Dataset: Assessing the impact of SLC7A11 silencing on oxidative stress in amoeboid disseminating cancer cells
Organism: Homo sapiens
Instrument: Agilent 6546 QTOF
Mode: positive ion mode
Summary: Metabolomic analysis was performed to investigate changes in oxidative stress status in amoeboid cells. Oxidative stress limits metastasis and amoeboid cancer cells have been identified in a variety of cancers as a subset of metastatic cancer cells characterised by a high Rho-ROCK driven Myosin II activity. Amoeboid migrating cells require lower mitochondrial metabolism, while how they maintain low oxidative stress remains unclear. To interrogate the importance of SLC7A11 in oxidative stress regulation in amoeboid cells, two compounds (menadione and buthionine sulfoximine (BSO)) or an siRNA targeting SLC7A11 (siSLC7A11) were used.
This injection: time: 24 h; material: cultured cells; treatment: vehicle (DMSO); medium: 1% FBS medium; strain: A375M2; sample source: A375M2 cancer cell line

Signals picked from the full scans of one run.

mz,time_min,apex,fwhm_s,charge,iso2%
247.073,7.44,2.0e5,7,1,6
201.068,7.44,1.4e5,7,1,6
158.026,7.44,9.9e4,7,1,5
212.036,7.44,5.4e4,7,1,6
184.041,7.44,4.3e4,8,-,-
202.052,7.44,3.9e4,7,1,36
209.091,7.46,1.1e6,7,1,1
255.096,7.46,5.5e5,7,1,-
156.064,7.46,1.4e5,7,1,-
487.016,7.46,8.8e4,8,1,4
583.152,7.46,6.2e4,5,1,7
311.053,7.46,5.4e4,7,1,-
317.070,7.46,4.6e4,9,1,-
113.005,7.46,3.8e4,8,-,-
127.058,7.46,3.4e4,20,-,-
227.101,7.48,9.6e5,9,1,1
295.088,7.48,7.6e5,6,1,2
273.106,7.48,4.5e5,7,1,2
143.081,7.48,5.6e4,19,1,-
322.135,7.48,4.4e4,6,1,-
330.127,7.48,3.7e4,12,1,-
497.164,7.49,3.6e4,5,1,9
110.059,7.51,8.5e4,23,1,-
253.114,7.53,6.1e4,6,1,-
254.184,7.53,4.9e4,8,-,-
396.258,7.54,3.3e6,8,1,3
197.127,7.54,6.0e5,8,1,1
200.138,7.54,8.2e4,9,1,-
155.080,7.54,6.5e4,9,-,-
124.075,7.54,3.6e4,8,-,-
190.015,7.56,1.3e5,17,1,2
155.117,7.56,3.7e4,8,-,-
235.073,7.58,2.6e5,11,1,5
110.023,7.59,6.6e4,17,1,-
257.055,7.61,1.8e6,17,1,5
491.121,7.61,2.2e5,10,1,11
273.028,7.61,4.9e4,16,1,13
295.124,7.63,2.5e5,5,1,2
397.206,7.63,2.2e5,10,1,4
209.126,7.63,7.4e4,10,1,-
200.090,7.63,7.2e4,6,1,-
419.187,7.63,6.0e4,5,1,4
273.143,7.63,5.4e4,5,1,-
227.136,7.63,4.7e4,5,1,-
408.258,7.66,1.0e6,6,1,4
240.169,7.66,7.0e4,7,1,-
169.096,7.66,6.3e4,7,1,-
118.920,7.68,6.3e4,36,-,-
176.970,7.68,3.8e4,36,-,-
302.194,7.74,4.0e4,10,1,-
183.111,7.76,7.5e4,12,1,-
158.959,7.76,5.4e4,37,-,-
396.258,7.78,2.8e6,9,1,3
325.185,7.78,1.2e5,10,1,3
379.231,7.78,7.5e4,9,1,3
242.120,7.78,6.4e4,12,1,-
264.143,7.81,3.7e4,10,-,-
195.111,7.86,1.7e6,12,1,1
263.098,7.86,6.8e5,6,1,2
241.117,7.86,4.9e5,12,-,-
131.048,7.86,8.6e4,12,1,-
285.080,7.86,5.3e4,11,1,-
102.046,7.86,3.9e4,12,-,-
379.995,7.86,3.6e4,9,1,-
213.122,7.86,3.4e4,12,-,-
120.080,7.88,4.7e6,12,1,-
103.053,7.88,1.3e6,12,1,1
107.048,7.88,2.5e5,12,1,-
105.044,7.88,1.9e5,12,1,-
166.085,7.88,1.4e5,12,1,-
485.355,7.88,1.3e5,15,1,6
119.072,7.88,5.3e4,12,-,-
105.069,7.88,4.6e4,12,1,-
118.064,7.88,3.6e4,12,-,-
468.279,7.89,9.4e4,5,1,6
578.363,7.91,2.7e6,5,1,6
313.221,7.91,3.6e4,7,1,-
217.103,7.94,3.5e4,10,-,-
220.116,7.98,3.9e5,6,1,2
202.106,7.98,9.9e4,10,1,-
184.095,7.98,7.6e4,10,1,-
264.080,7.98,7.2e4,8,1,-
434.026,7.98,6.4e4,9,1,4
483.189,7.98,3.5e4,5,1,-
258.063,7.99,8.4e4,9,1,3
477.172,7.99,5.0e4,8,1,7
346.220,8.01,5.8e4,8,1,-
453.316,8.03,1.5e6,5,1,4
254.185,8.03,1.6e5,5,1,-
197.127,8.03,6.6e4,5,1,-
242.098,8.08,3.5e6,10,1,2
461.207,8.08,3.1e5,5,1,5
468.278,8.08,3.4e4,10,1,-
383.190,8.11,3.7e4,8,1,-
485.355,8.11,3.5e4,9,1,-
269.055,8.13,4.9e4,7,1,-
306.099,8.13,4.7e4,5,-,-
887.245,8.14,1.0e5,17,1,21
302.194,8.14,6.1e4,8,1,-
903.211,8.14,5.9e4,18,-,-
465.315,8.16,3.1e5,5,1,4
477.315,8.18,4.6e4,5,1,-
595.187,8.19,4.9e4,14,1,10
433.136,8.21,1.1e7,17,1,7
201.068,8.21,9.9e5,16,1,5
267.078,8.21,1.2e5,16,1,6
330.109,8.21,1.0e5,16,-,-
126.054,8.21,8.8e4,18,-,-
128.070,8.21,8.4e4,16,1,-
434.247,8.21,7.2e4,14,1,-
304.094,8.23,2.1e6,16,1,5
358.104,8.23,1.1e6,15,1,6
865.265,8.23,9.2e5,15,1,17
287.068,8.23,4.7e5,16,1,5
158.026,8.23,4.2e5,16,1,5
212.036,8.23,1.9e5,16,1,3
370.104,8.23,1.6e5,16,1,7
416.109,8.23,1.1e5,16,1,7
113.005,8.23,1.0e5,16,1,6
1297.392,8.23,6.6e4,15,1,37
415.125,8.23,6.6e4,16,1,-
384.769,8.23,4.4e4,8,2,-
312.099,8.23,4.3e4,16,1,-
202.052,8.23,3.4e4,16,-,-
286.083,8.24,4.7e4,10,-,-
186.057,8.24,4.1e4,16,1,11
455.118,8.31,8.1e5,18,1,6
471.084,8.31,9.2e4,20,1,-
277.077,8.33,1.9e5,8,1,2
647.045,8.33,7.7e4,20,1,11
346.220,8.36,4.2e4,7,1,-
585.370,8.38,7.8e4,6,1,8
384.769,8.39,1.2e5,6,2,-
261.129,8.39,6.9e4,8,1,-
136.061,8.41,8.3e4,7,1,-
526.357,8.43,9.4e4,14,2,-
196.906,8.44,1.1e5,19,-,-
173.079,8.46,5.9e4,10,1,-
158.959,8.46,5.7e4,18,-,-
233.156,8.46,5.3e4,10,-,-
118.920,8.48,7.6e4,18,-,-
362.756,8.48,5.4e4,5,2,-
629.396,8.48,4.2e4,6,1,12
302.194,8.49,3.5e4,7,1,-
214.916,8.51,1.4e5,19,-,-
360.199,8.51,4.4e4,5,1,-
232.153,8.54,3.8e5,10,-,-
176.970,8.54,3.5e4,18,-,-
236.898,8.56,3.6e4,18,-,-
667.946,8.56,3.6e4,6,2,-
585.370,8.59,6.8e4,5,1,8
823.589,8.61,6.5e4,5,3,-
706.078,8.61,5.5e4,5,-,-
706.222,8.61,4.9e4,5,-,-
706.365,8.61,4.3e4,4,-,-
823.422,8.63,5.2e4,5,3,-
988.106,8.63,3.6e4,5,-,-
988.306,8.63,3.4e4,5,-,-
242.032,8.68,4.5e5,15,1,2
226.054,8.68,1.4e5,15,1,19
393.971,8.68,9.0e4,16,1,4
399.104,8.68,8.5e4,15,-,-
220.933,8.68,4.5e4,16,-,-
284.008,8.69,4.6e4,14,2,-
353.979,8.69,4.6e4,15,-,-
109.012,8.69,3.5e4,14,-,-
521.304,8.71,1.3e5,6,1,7
182.066,8.71,7.2e4,14,1,5
135.969,8.71,4.4e4,14,1,-
543.286,8.73,7.6e4,6,1,5
356.012,8.73,5.1e4,13,-,-
196.027,8.74,2.6e5,13,1,1
127.057,8.74,1.4e5,15,-,-
112.038,8.74,7.8e4,14,-,-
305.155,8.74,5.7e4,8,1,-
196.035,8.74,3.5e4,13,1,11
180.062,8.76,6.6e6,13,1,-
371.989,8.76,2.6e5,14,1,-
177.053,8.76,2.0e5,12,2,-
124.990,8.76,1.6e5,14,-,-
249.059,8.76,3.7e4,8,-,-
126.054,8.79,2.2e6,15,-,-
113.022,8.79,1.2e6,15,1,1
188.069,8.81,6.0e5,8,1,1
146.059,8.81,1.4e5,9,1,-
205.095,8.81,1.1e5,9,1,-
118.064,8.81,1.0e5,9,1,-
144.080,8.81,9.5e4,9,1,-
158.080,8.81,6.9e4,9,-,-
143.072,8.81,5.9e4,8,-,-
159.090,8.81,5.8e4,9,1,-
132.080,8.81,5.7e4,9,1,-
115.053,8.81,4.1e4,8,1,-
117.056,8.81,4.0e4,9,-,-
400.112,8.81,3.8e4,10,1,-
170.059,8.81,3.6e4,8,1,-
406.169,8.86,1.8e5,7,1,5
316.209,8.89,2.1e5,6,1,3
473.166,8.89,4.7e4,16,1,11
197.127,8.94,4.9e6,6,1,1
243.132,8.94,3.0e5,6,1,2
287.096,8.94,6.9e4,6,1,-
457.041,8.94,3.6e4,6,1,-
169.132,8.94,3.4e4,6,-,-
265.114,8.96,7.4e4,5,1,-
882.562,8.99,1.4e5,5,1,15
196.906,9.03,9.5e4,18,-,-
158.959,9.03,5.0e4,18,-,-
214.916,9.04,1.3e5,19,1,2
349.181,9.04,7.9e4,7,1,-
212.088,9.06,3.7e5,6,1,1
118.920,9.06,6.9e4,17,-,-
236.898,9.06,3.6e4,18,-,-
249.155,9.06,3.6e4,10,1,-
176.970,9.08,3.4e4,19,-,-
599.386,9.09,2.0e5,7,1,9
1165.739,9.09,5.9e4,6,1,31
583.373,9.09,3.9e4,7,2,-
578.362,9.11,4.3e5,5,1,6
590.362,9.14,1.5e5,5,1,8
882.562,9.16,1.0e5,6,1,16
261.121,9.23,4.9e5,7,1,2
165.053,9.23,5.1e4,6,-,-
107.048,9.23,3.9e4,6,-,-
488.130,9.23,3.5e4,7,1,11
307.127,9.24,4.8e5,7,1,4
135.067,9.24,1.5e5,7,1,-
329.108,9.24,7.1e4,7,1,5
838.536,9.24,5.5e4,6,1,14
351.090,9.24,4.5e4,6,1,-
123.043,9.24,3.9e4,7,-,-
223.109,9.28,3.3e4,15,-,-
357.974,9.29,1.6e5,15,1,3
393.206,9.29,7.2e4,7,1,4
599.386,9.29,6.2e4,8,1,12
538.977,9.29,3.6e4,16,1,6
166.046,9.31,1.2e6,15,1,-
144.064,9.31,2.1e5,14,-,-
220.933,9.31,5.7e4,18,-,-
120.989,9.31,3.6e4,13,-,-
395.921,9.31,3.5e4,19,1,-
126.054,9.33,3.7e6,17,1,1
325.068,9.33,1.0e6,14,1,3
188.028,9.33,8.3e5,15,1,1
309.091,9.33,3.2e5,14,1,18
353.067,9.33,2.5e5,10,1,3
518.106,9.33,1.5e5,7,1,4
237.089,9.33,1.3e5,15,1,-
683.145,9.33,8.7e4,7,1,8
468.125,9.33,8.1e4,14,1,5
281.078,9.33,5.8e4,15,1,-
309.102,9.33,5.6e4,7,-,-
253.061,9.33,3.9e4,14,-,-
501.031,9.33,3.4e4,14,1,-
221.112,9.34,2.1e5,15,1,-
379.955,9.34,7.4e4,18,1,4
331.073,9.34,4.1e4,16,1,-
506.072,9.34,3.9e4,15,1,-
512.089,9.34,3.6e4,16,1,-
138.022,9.36,2.6e5,19,1,-
182.011,9.36,1.0e5,18,-,-
316.209,9.36,6.9e4,7,1,-
347.050,9.36,6.1e4,17,1,-
122.044,9.38,4.1e4,19,-,-
555.360,9.43,5.1e4,6,1,-
246.168,9.44,5.5e4,6,1,-
180.062,9.46,1.8e5,10,1,-
261.121,9.48,1.1e6,6,1,2
329.108,9.48,8.9e5,5,1,2
307.126,9.48,3.2e5,6,1,3
135.067,9.48,2.9e5,6,1,-
165.053,9.48,6.5e4,6,-,-
107.048,9.48,6.2e4,6,-,-
134.059,9.48,4.2e4,6,-,-
123.043,9.48,4.1e4,6,1,-
130.158,9.49,5.3e4,5,1,-
370.158,9.51,3.6e4,6,1,-
197.127,9.53,3.6e6,5,1,1
243.132,9.53,2.3e5,7,1,2
437.232,9.53,7.7e4,6,1,-
144.064,9.53,7.0e4,6,-,-
195.111,9.53,3.7e4,8,1,25
265.114,9.54,3.7e5,6,1,2
772.091,9.54,7.6e4,18,1,14
320.119,9.54,3.7e4,7,1,-
1153.304,9.56,5.3e4,12,1,31
181.096,9.58,7.0e5,6,1,1
229.099,9.58,4.2e5,6,1,5
275.104,9.58,2.1e5,6,1,6
133.031,9.58,4.9e4,6,-,-
297.085,9.58,4.0e4,6,1,11
1115.357,9.59,2.2e5,9,1,27
370.104,9.59,1.0e5,13,1,6
158.026,9.59,8.7e4,13,1,5
362.238,9.59,7.6e4,8,1,-
559.234,9.59,7.0e4,12,-,-
287.067,9.59,6.9e4,12,1,7
212.036,9.59,4.3e4,12,1,-
272.183,9.59,4.1e4,6,1,-
558.183,9.61,6.3e6,13,1,8
483.151,9.61,2.6e5,12,1,7
304.094,9.61,2.5e5,13,1,6
1137.338,9.61,2.1e5,10,1,29
201.068,9.61,1.8e5,13,1,7
267.077,9.61,7.1e4,12,1,8
455.156,9.61,6.4e4,13,1,9
209.090,9.61,5.7e4,12,1,-
559.310,9.61,4.9e4,9,-,-
255.095,9.61,4.7e4,13,1,-
580.165,9.63,2.9e6,10,1,8
596.133,9.63,2.0e5,14,1,15
291.093,9.63,4.5e4,7,1,-
640.388,9.64,5.3e4,6,2,-
311.155,9.64,4.3e4,9,1,-
474.192,9.64,4.3e4,6,1,-
298.568,9.66,8.9e4,17,2,-
699.401,9.68,9.3e4,7,1,10
602.145,9.69,3.8e4,18,1,11
743.427,9.71,5.8e4,7,1,12
481.258,9.73,8.7e4,6,1,6
174.184,9.73,4.4e4,5,1,-
212.088,9.79,7.4e4,7,1,-
300.215,9.86,5.9e4,6,1,-
996.593,9.88,5.9e4,6,1,22
498.800,9.88,3.5e4,6,2,-
525.284,9.91,8.8e4,6,1,6
558.182,9.93,3.1e5,6,1,9
725.390,9.93,5.4e4,6,1,12
703.408,9.93,4.6e4,6,1,-
460.251,9.99,4.1e4,5,1,-
181.096,10.03,7.9e5,6,1,1
229.099,10.03,6.0e5,6,1,4
297.085,10.03,2.0e5,6,1,6
275.104,10.03,1.4e5,6,1,5
295.124,10.03,5.3e4,5,1,15
319.067,10.03,4.0e4,8,1,-
416.224,10.04,4.0e4,6,1,-
569.310,10.06,7.5e4,6,1,6
475.322,10.08,1.1e5,6,1,6
112.111,10.09,3.8e4,6,-,-
211.143,10.11,8.7e6,6,1,1
257.148,10.11,1.1e6,6,1,2
143.080,10.11,6.7e5,6,1,-
126.054,10.11,3.5e5,7,1,-
301.111,10.11,2.3e5,5,1,-
155.080,10.11,1.9e5,6,1,-
279.129,10.11,1.3e5,6,1,-
101.070,10.11,8.3e4,6,1,-
229.153,10.11,6.6e4,6,1,-
115.085,10.11,6.2e4,6,1,-
471.057,10.11,4.9e4,6,1,-
295.094,10.11,4.0e4,6,1,-
318.140,10.13,2.3e5,7,1,2
613.336,10.19,6.0e4,5,1,-
113.070,10.24,4.7e4,5,-,-
211.143,10.26,6.7e6,5,1,1
257.148,10.26,8.0e5,5,1,-
169.096,10.26,7.2e5,5,1,1
126.054,10.26,4.5e5,6,1,-
155.080,10.26,4.3e5,5,1,-
301.111,10.26,1.5e5,5,1,-
279.129,10.26,1.0e5,5,1,8
127.085,10.26,4.8e4,5,-,-
471.057,10.26,4.7e4,6,1,-
229.153,10.26,4.6e4,6,1,-
295.094,10.26,3.9e4,6,1,-
713.416,10.31,4.9e4,6,1,13
735.398,10.31,4.2e4,5,1,12
214.916,10.33,1.4e5,74,-,-
657.362,10.33,6.3e4,5,1,9
158.959,10.33,5.5e4,64,-,-
390.879,10.33,3.7e4,13,-,-
475.322,10.34,2.8e5,6,1,5
196.906,10.34,1.1e5,73,-,-
118.920,10.34,7.4e4,74,-,-
176.970,10.34,3.8e4,36,-,-
236.898,10.36,5.0e4,24,-,-
588.405,10.41,4.1e4,5,1,-
701.387,10.44,3.5e4,5,1,-
414.127,10.44,3.5e4,7,1,-
120.055,10.48,7.2e4,10,1,-
318.140,10.48,5.5e4,6,1,-
372.119,10.69,4.9e5,15,1,6
348.114,10.71,2.6e5,6,1,3
126.054,10.73,4.1e5,7,1,-
211.143,10.74,6.2e6,5,1,1
279.129,10.74,7.3e5,6,1,2
169.096,10.74,7.0e5,6,1,1
257.148,10.74,4.5e5,6,1,2
155.080,10.74,3.8e5,6,1,-
318.140,10.74,2.5e5,7,1,3
301.111,10.74,1.9e5,5,1,2
835.372,10.74,4.9e4,5,1,-
127.085,10.74,4.9e4,6,-,-
113.070,10.74,4.3e4,6,-,-
296.158,10.74,4.2e4,6,-,-
579.233,10.74,3.5e4,5,1,-
416.083,10.74,3.4e4,14,1,8
295.094,10.74,3.3e4,6,1,-
394.101,10.76,1.6e5,14,1,7
